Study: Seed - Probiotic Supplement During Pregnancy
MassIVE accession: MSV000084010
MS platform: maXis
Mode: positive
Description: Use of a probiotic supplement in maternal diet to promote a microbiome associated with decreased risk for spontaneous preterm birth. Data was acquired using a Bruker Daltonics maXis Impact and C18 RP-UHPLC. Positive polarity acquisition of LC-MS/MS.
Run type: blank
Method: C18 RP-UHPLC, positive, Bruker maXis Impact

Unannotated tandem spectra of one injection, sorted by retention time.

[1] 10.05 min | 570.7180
peak_mz: 570.7186; 249.0661; 203.0928; 447.2940; 389.2743; 87.0437; 505.3379
Relative: 999; 14; 10; 8; 8; 8; 7

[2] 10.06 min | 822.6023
peak_mz: 117.0906; 108.0854; 175.1323; 233.1747; 355.0702; 157.1216; 115.0751; 356.0721; 291.2159; 137.1057; 99.0798; 87.0450; 367.2684; 299.0630; 359.0301; 166.1270; 223.0632; 149.0450; 357.0697; 341.0182; 425.3104; 430.0922; 371.0982; 176.1339; 281.0534; 195.1476; 234.1788; 300.0587
Relative: 999; 921; 886; 487; 448; 365; 347; 279; 276; 275; 255; 245; 236; 223; 210; 207; 173; 161; 160; 148; 142; 129; 127; 120; 116; 116; 109; 108

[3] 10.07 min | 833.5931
peak_mz: 447.2954; 117.0902; 505.3355; 175.1320; 621.4221; 563.3792; 389.2510; 679.4615; 737.5054; 795.5491; 186.1231; 115.0746; 233.1743; 99.0797; 157.1032; 680.4658; 157.1211; 81.0303; 564.3799; 506.3395; 503.3206; 313.1990; 331.2087; 445.2794; 619.4028; 738.5090; 622.4188; 561.3641
Relative: 999; 955; 867; 836; 825; 787; 746; 729; 672; 533; 489; 395; 388; 338; 302; 289; 289; 277; 273; 271; 270; 257; 254; 249; 245; 242; 234; 232

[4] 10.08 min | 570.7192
peak_mz: 570.7180; 174.0725; 191.0211; 247.0483; 249.0581; 307.1092; 365.1554; 203.0870; 447.3056
Relative: 999; 11; 9; 8; 7; 7; 6; 6; 6

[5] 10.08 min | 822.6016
peak_mz: 108.0855; 117.0903; 175.1331; 157.1219; 115.0746; 137.1066; 233.1743; 99.0801; 87.0432; 291.2146; 166.1275; 367.2711; 176.1376; 101.0945; 190.9010; 149.0424; 355.0670; 309.2295; 425.3099; 231.1603; 173.1170; 116.0772; 349.2566; 426.3118; 158.1248; 223.0655; 159.1334; 371.1062
Relative: 999; 989; 767; 684; 536; 518; 468; 377; 317; 253; 228; 129; 128; 117; 114; 101; 100; 78; 72; 65; 64; 61; 61; 61; 61; 60; 59; 55

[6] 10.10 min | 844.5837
peak_mz: 844.5839; 844.0768; 843.5768
Relative: 999; 102; 98

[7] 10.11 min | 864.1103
peak_mz: 117.0901; 389.2518; 175.1325; 563.3785; 447.2946; 505.3368; 186.1240; 621.4198; 679.4609; 233.1735; 737.5022; 157.1036; 157.1194; 795.5472; 115.0734; 503.3193; 313.1983; 331.2121; 561.3666; 738.5062; 215.1446; 390.2577; 853.5896; 445.2771; 99.0802; 506.3368; 244.1648; 680.4624
Relative: 999; 850; 836; 810; 774; 738; 667; 664; 655; 630; 559; 539; 387; 362; 341; 316; 310; 298; 288; 265; 261; 245; 234; 232; 222; 217; 217; 214

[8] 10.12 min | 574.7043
peak_mz: 571.3857; 571.7221; 571.0510; 572.0555; 563.3787; 174.0751; 389.2557; 505.3299; 209.0347; 87.0444; 247.0426; 249.0620; 249.0434; 481.2323; 307.1042; 347.1380; 572.3904; 305.0877; 572.7238; 539.2889; 390.2506; 571.2779; 175.1316; 365.1431; 175.0748; 337.0982; 570.7081; 207.0135
Relative: 999; 470; 166; 119; 68; 59; 45; 42; 42; 40; 39; 37; 37; 35; 33; 33; 32; 32; 30; 30; 30; 29; 28; 27; 26; 26; 24; 23

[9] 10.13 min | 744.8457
peak_mz: 744.8439; 725.5001; 117.0905; 359.0301; 160.9808; 115.0747; 300.0616; 299.0609; 281.0522; 726.1672; 149.0414; 467.3150; 726.8300; 415.0330; 496.3315; 147.0681; 233.1809
Relative: 999; 80; 79; 60; 43; 38; 37; 36; 35; 34; 33; 33; 32; 31; 30; 29; 28

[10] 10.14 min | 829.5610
peak_mz: 829.5596; 389.2513; 447.2921; 621.4201; 737.5006; 117.0907; 505.3345; 175.1323; 563.3785; 679.4609; 795.5479; 115.0754; 233.1754; 157.1025; 503.3194; 157.1215; 331.2075; 619.4048; 680.4703; 561.3663; 313.1994; 622.4213; 738.5130; 387.2336; 445.2730; 796.5535; 186.1215; 564.3849
Relative: 999; 386; 373; 362; 356; 345; 343; 328; 299; 289; 258; 234; 229; 192; 153; 149; 137; 130; 121; 116; 105; 102; 102; 96; 95; 93; 92; 92

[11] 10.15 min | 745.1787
peak_mz: 745.1794; 743.5609; 117.0901; 115.0761; 725.8306; 175.1333; 149.0429; 679.4540; 438.2914; 239.0919; 337.1049; 726.1760; 359.0333; 726.4984
Relative: 999; 88; 50; 49; 38; 37; 27; 25; 23; 23; 21; 18; 18; 18

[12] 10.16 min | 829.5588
peak_mz: 829.5601; 447.2908; 679.4600; 505.3357; 117.0901; 563.3777; 621.4190; 157.1217; 389.2488; 795.5515; 175.1315; 737.5043; 233.1771; 186.1243; 115.0746; 313.1985; 99.0808; 157.1039; 331.2051; 503.3214; 448.2918; 680.4666; 445.2819; 796.5620; 619.3918; 197.1165; 81.0326; 677.4448
Relative: 999; 234; 219; 194; 162; 160; 158; 153; 138; 114; 93; 86; 84; 83; 79; 76; 73; 71; 69; 63; 57; 56; 55; 51; 51; 49; 48; 45

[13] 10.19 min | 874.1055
peak_mz: 874.1074; 872.5983; 844.5922; 215.1492; 845.0762; 157.1214; 871.5991; 190.9023; 871.5375
Relative: 999; 193; 26; 23; 20; 15; 14; 13; 12

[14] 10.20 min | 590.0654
peak_mz: 590.0652; 174.0724; 115.9648; 190.9004
Relative: 999; 44; 39; 34

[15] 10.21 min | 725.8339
peak_mz: 725.8307; 117.0903; 175.1309; 87.0433; 108.0838; 389.2527; 723.5811; 166.1273; 621.4266; 685.4290; 233.1728; 157.1203; 158.1281
Relative: 999; 77; 70; 53; 34; 33; 31; 25; 23; 22; 19; 18; 18

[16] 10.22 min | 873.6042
peak_mz: 873.6049; 190.9021; 845.0934; 871.5820; 447.3062
Relative: 999; 9; 6; 5; 5

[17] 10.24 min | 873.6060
peak_mz: 873.6048; 871.5909; 186.1230
Relative: 999; 10; 7

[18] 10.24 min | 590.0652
peak_mz: 590.0656; 389.2567; 174.0709; 175.1340; 204.0942
Relative: 999; 13; 10; 9; 9

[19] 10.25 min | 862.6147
peak_mz: 447.2964; 505.3358; 563.3792; 621.4219; 175.1327; 389.2518; 117.0907; 679.4620; 186.1245; 233.1734; 737.5054; 795.5489; 115.0746; 157.1215; 387.2367; 331.2079; 157.1032; 445.2786; 622.4262; 853.5916; 561.3648; 738.5069; 371.2410; 99.0809; 680.4686; 619.3969; 215.1441; 796.5516
Relative: 999; 937; 840; 822; 789; 778; 771; 738; 663; 625; 612; 501; 440; 387; 376; 370; 362; 350; 342; 333; 331; 313; 296; 277; 256; 242; 208; 208

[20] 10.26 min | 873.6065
peak_mz: 873.6053; 872.1034
Relative: 999; 5

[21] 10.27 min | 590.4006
peak_mz: 590.3998; 174.0722; 117.0892; 209.0299; 505.3351; 175.0654; 203.0976; 481.2262; 249.0584; 563.3776; 87.0439
Relative: 999; 16; 11; 9; 8; 6; 6; 6; 6; 6; 5

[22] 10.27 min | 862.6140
peak_mz: 447.2936; 389.2508; 117.0906; 563.3780; 621.4201; 175.1319; 505.3358; 679.4641; 186.1226; 737.5046; 795.5491; 853.5902; 233.1741; 115.0745; 157.1215; 506.3375; 503.3201; 157.1023; 561.3636; 564.3828; 99.0795; 619.3992; 859.0827; 622.4238; 738.5115; 331.2124; 215.1455; 680.4707
Relative: 999; 924; 832; 803; 798; 792; 771; 740; 533; 530; 523; 429; 420; 417; 354; 331; 329; 324; 300; 290; 277; 265; 262; 251; 251; 249; 241; 236

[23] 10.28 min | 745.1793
peak_mz: 745.1783; 117.0905; 175.1308; 87.0437; 737.5017; 331.2095; 725.8221; 563.3792; 233.1773; 137.1050; 337.1033; 281.0462; 380.2441; 496.3340
Relative: 999; 34; 22; 20; 14; 13; 11; 10; 9; 9; 9; 9; 8; 8

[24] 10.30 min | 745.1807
peak_mz: 745.1807; 117.0915; 108.0850; 438.2951; 725.8344; 115.0745; 175.1323; 157.1208; 505.3273; 621.4092; 563.3687; 389.2479; 99.0809; 467.3106; 737.5090; 337.1051; 742.5859; 380.2461; 186.1266; 281.0462
Relative: 999; 33; 22; 17; 16; 16; 16; 14; 12; 10; 10; 10; 9; 9; 9; 8; 8; 8; 8; 8

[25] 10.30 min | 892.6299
peak_mz: 447.2960; 117.0909; 175.1323; 186.1236; 505.3373; 679.4659; 563.3802; 621.4210; 737.5035; 795.5466; 389.2515; 157.1207; 157.1035; 99.0806; 233.1726; 448.2986; 244.1647; 81.0303; 177.1184; 853.5875; 115.0753; 680.4717; 215.1430; 619.4045; 503.3205; 506.3406; 331.2107; 564.3827
Relative: 999; 971; 971; 855; 737; 722; 719; 645; 607; 543; 538; 524; 490; 387; 334; 322; 304; 299; 295; 284; 274; 262; 261; 261; 252; 241; 229; 217

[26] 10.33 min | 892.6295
peak_mz: 117.0909; 447.2936; 175.1323; 563.3787; 505.3364; 621.4178; 679.4603; 389.2510; 186.1242; 157.1022; 233.1745; 795.5470; 737.5062; 157.1210; 115.0755; 853.5931; 448.2978; 331.2113; 313.1985; 215.1456; 503.3186; 622.4234; 291.2167; 561.3608; 99.0790; 680.4629; 796.5491; 564.3806
Relative: 999; 868; 812; 752; 740; 709; 696; 676; 644; 504; 482; 467; 433; 364; 317; 301; 292; 291; 288; 273; 247; 228; 220; 218; 208; 208; 207; 198

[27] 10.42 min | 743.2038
peak_mz: 299.0634; 117.0914; 175.1350; 359.0218; 157.1230; 409.2662; 467.3089; 496.8324; 233.1738; 225.0460; 281.0513; 108.0820; 337.1079; 87.0426; 679.4636; 525.3505; 438.2887; 467.8119; 101.0998; 563.3844; 115.0737; 737.4967; 447.3054; 740.9733; 282.0567; 723.8152
Relative: 999; 912; 726; 541; 517; 510; 486; 450; 426; 416; 416; 409; 370; 363; 353; 339; 332; 325; 321; 311; 304; 290; 272; 269; 265; 265

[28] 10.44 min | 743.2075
peak_mz: 299.0612; 117.0902; 175.1316; 409.2651; 737.5026; 233.1757; 115.0743; 337.1067; 99.0783; 108.0846; 740.8126; 87.0442; 447.3018; 505.3311; 380.2479; 415.0439; 203.0936; 355.0724; 331.2053; 341.0150; 467.3107; 239.0970; 286.0089; 343.0207
Relative: 999; 995; 854; 750; 672; 663; 618; 593; 498; 481; 444; 440; 419; 415; 406; 398; 365; 361; 336; 336; 336; 319; 315; 315

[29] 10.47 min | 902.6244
peak_mz: 902.6262; 117.0911; 737.5057; 901.1161; 853.6011; 331.2054; 157.1213; 233.1753; 175.1356
Relative: 999; 12; 9; 7; 7; 7; 6; 6; 5

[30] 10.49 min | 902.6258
peak_mz: 902.6255; 186.1223; 215.1454; 115.0757
Relative: 999; 7; 6; 5
